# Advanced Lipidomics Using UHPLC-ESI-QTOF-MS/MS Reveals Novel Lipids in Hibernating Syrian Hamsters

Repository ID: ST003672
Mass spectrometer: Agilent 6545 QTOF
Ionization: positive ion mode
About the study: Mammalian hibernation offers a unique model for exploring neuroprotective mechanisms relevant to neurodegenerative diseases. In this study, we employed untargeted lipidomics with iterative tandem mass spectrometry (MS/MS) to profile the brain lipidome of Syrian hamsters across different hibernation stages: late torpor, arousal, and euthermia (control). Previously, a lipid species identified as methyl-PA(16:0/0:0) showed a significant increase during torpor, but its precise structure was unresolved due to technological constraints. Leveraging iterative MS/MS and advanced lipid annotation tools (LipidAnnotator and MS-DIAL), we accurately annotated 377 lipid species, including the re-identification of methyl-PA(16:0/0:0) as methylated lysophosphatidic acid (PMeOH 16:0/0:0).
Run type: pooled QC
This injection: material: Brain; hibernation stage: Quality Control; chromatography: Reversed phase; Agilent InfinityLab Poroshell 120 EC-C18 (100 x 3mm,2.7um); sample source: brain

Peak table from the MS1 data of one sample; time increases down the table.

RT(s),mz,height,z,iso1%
801,766.774,2.5e3,1,56
801,961.796,9.4e2,-,-
802,795.719,5.1e3,1,53
802,754.692,2.7e3,1,50
802,810.801,1.8e3,-,-
802,862.832,1.2e3,-,-
802,1005.953,1.1e3,1,68
802,227.001,9.4e2,-,-
803,739.692,7.4e3,1,50
803,703.621,2.3e3,1,59
803,1032.835,2.2e3,1,66
803,719.595,1.5e3,1,52
803,509.493,1.3e3,-,-
803,749.641,1.2e3,-,-
803,443.346,7.6e2,-,-
804,698.665,2.5e3,1,49
804,888.849,2.3e3,1,66
804,904.890,2.1e3,1,63
804,708.709,9.9e2,-,-
804,1006.819,9.2e2,1,70
804,453.429,9.1e2,-,-
804,775.622,8.2e2,-,-
804,493.420,8.2e2,-,-
804,116.107,7.7e2,-,-
805,821.734,5.3e3,1,53
805,780.707,2.4e3,-,-
805,785.663,1.2e3,-,-
805,801.636,1.0e3,-,-
805,880.801,8.6e2,1,82
805,639.001,7.6e2,-,-
806,371.163,1.8e3,-,-
806,886.767,1.0e3,-,-
806,365.106,7.9e2,-,-
807,707.702,1.9e3,-,-
808,847.749,6.7e3,1,54
808,806.723,2.6e3,-,-
808,811.679,1.2e3,1,59
808,991.828,1.1e3,1,76
808,465.388,9.6e2,-,-
809,898.770,1.6e3,-,-
809,285.335,1.2e3,-,-
809,827.653,1.1e3,-,-
809,110.084,8.4e2,-,-
809,119.089,7.8e2,-,-
810,940.804,5.2e3,-,-
810,873.765,3.3e3,1,60
810,741.654,1.7e3,1,62
810,832.739,1.2e3,-,-
810,185.169,9.4e2,-,-
810,1648.442,7.8e2,-,-
811,1687.469,1.5e3,1,138
812,114.111,1.8e3,-,-
812,357.147,1.7e3,-,-
813,709.683,1.2e3,1,52
813,1013.828,8.2e2,-,-
814,428.376,1.1e3,-,-
815,768.707,6.5e3,1,55
815,773.661,2.7e3,1,58
815,789.635,2.3e3,1,47
815,780.791,1.1e3,1,66
816,753.707,3.0e3,1,50
816,395.356,1.2e3,-,-
816,712.682,1.1e3,-,-
816,888.849,9.8e2,-,-
816,792.791,9.6e2,-,-
817,421.004,2.1e3,-,-
817,717.636,8.8e2,-,-
818,794.723,3.9e3,-,-
818,799.678,1.7e3,1,58
818,815.652,1.5e3,1,58
818,333.300,7.9e2,-,-
819,153.139,5.0e3,-,-
819,941.808,1.9e3,-,-
819,903.736,1.2e3,1,61
819,877.724,9.2e2,1,59
819,199.187,8.8e2,-,-
819,989.828,8.3e2,1,82
820,939.801,8.3e3,-,-
820,913.795,5.5e3,1,65
820,963.811,3.9e3,1,65
820,937.797,3.8e3,1,62
820,905.875,3.3e3,1,61
820,898.783,2.0e3,1,86
820,825.694,1.8e3,1,66
820,872.769,1.4e3,-,-
820,919.704,9.7e2,-,-
820,847.821,8.9e2,-,-
820,923.790,7.7e2,-,-
820,820.738,4.7e3,-,-
820,721.717,2.4e3,1,49
820,846.754,2.0e3,-,-
820,841.667,1.8e3,1,66
820,318.279,8.6e2,-,-
820,896.772,8.5e2,1,89
821,887.781,6.0e3,1,60
821,953.813,1.9e3,1,75
821,166.159,9.8e2,-,-
821,963.870,8.0e2,-,-
822,851.710,9.5e2,1,74
822,389.259,9.2e2,-,-
822,403.234,8.0e2,-,-
823,867.683,9.3e2,-,-
824,878.826,8.5e2,-,-
826,794.806,1.9e3,1,59
826,723.698,1.6e3,1,55
826,736.744,9.0e2,-,-
827,782.722,6.6e3,1,50
827,787.678,2.7e3,1,46
827,803.652,2.4e3,1,55
827,838.831,7.9e2,-,-
828,808.738,3.5e3,-,-
828,829.667,1.4e3,1,51
829,726.697,2.8e3,1,46
829,731.652,2.5e3,1,63
829,537.525,2.2e3,-,-
829,747.625,1.7e3,1,44
829,398.233,1.1e3,-,-
829,481.462,1.0e3,-,-
830,834.753,2.5e3,-,-
830,932.921,1.3e3,1,66
830,855.684,1.1e3,-,-
831,813.693,1.5e3,1,60
832,875.781,8.4e3,1,70
832,276.144,2.3e3,-,-
832,735.733,1.0e3,-,-
832,392.990,9.6e2,-,-
832,882.567,7.7e2,-,-
832,947.731,7.7e2,1,81
833,967.828,5.4e3,1,61
833,901.798,3.2e3,1,58
833,839.709,1.4e3,1,68
833,931.755,1.3e3,1,69
833,234.185,1.2e3,-,-
833,243.978,1.1e3,-,-
833,327.002,1.0e3,-,-
833,522.597,9.9e2,-,-
833,737.713,8.6e2,-,-
833,860.768,7.8e2,-,-
834,948.779,1.8e3,1,75
834,927.807,1.2e3,-,-
834,953.735,8.6e2,-,-
835,892.878,9.5e2,1,68
837,226.990,1.4e3,-,-
839,389.397,9.4e2,-,-
840,808.822,9.9e2,1,60
842,801.693,4.5e3,1,55
842,817.668,4.1e3,1,62
842,735.548,1.4e3,1,54
843,874.785,4.0e3,-,-
843,900.800,2.9e3,-,-
843,879.741,2.3e3,1,51
843,112.095,2.1e3,-,-
843,905.756,1.5e3,1,52
843,921.731,1.4e3,1,73
843,820.820,7.8e2,1,68
844,184.170,4.4e3,-,-
844,781.739,2.1e3,1,55
844,895.714,1.7e3,1,70
845,822.754,5.0e3,-,-
845,848.769,4.5e3,-,-
845,827.709,2.0e3,1,59
845,853.725,1.9e3,1,73
845,843.684,1.9e3,1,58
845,991.844,8.0e2,-,-
846,869.699,1.9e3,1,65
846,562.992,1.9e3,-,-
846,242.974,7.7e2,-,-
847,432.281,3.1e3,-,-
847,933.907,1.8e3,1,71
847,469.393,1.7e3,-,-
847,965.831,1.7e3,1,80
848,749.748,1.3e3,1,66
848,456.285,1.3e3,-,-
848,372.322,9.4e2,-,-
850,230.248,1.3e3,-,-
850,981.846,8.9e2,1,54
851,403.361,2.6e3,-,-
851,906.889,8.0e2,1,68
851,950.914,7.7e2,-,-
852,906.859,1.3e3,1,68
852,386.381,7.7e2,-,-
853,480.989,1.2e3,-,-
854,185.169,1.0e3,-,-
855,822.838,1.2e3,-,-
856,629.502,8.0e2,-,-
856,883.718,7.9e2,-,-
857,810.754,7.6e3,1,60
857,815.709,3.3e3,1,50
857,831.683,3.0e3,1,59
857,836.769,2.5e3,-,-
858,877.796,7.1e3,1,57
858,751.729,1.3e3,1,56
858,841.725,1.2e3,1,61
858,857.699,1.1e3,1,61
858,270.000,1.1e3,-,-
858,867.741,7.7e2,1,84
859,903.812,4.6e3,1,63
859,929.827,1.2e3,1,74
860,116.144,6.3e3,-,-
860,795.755,3.7e3,1,60
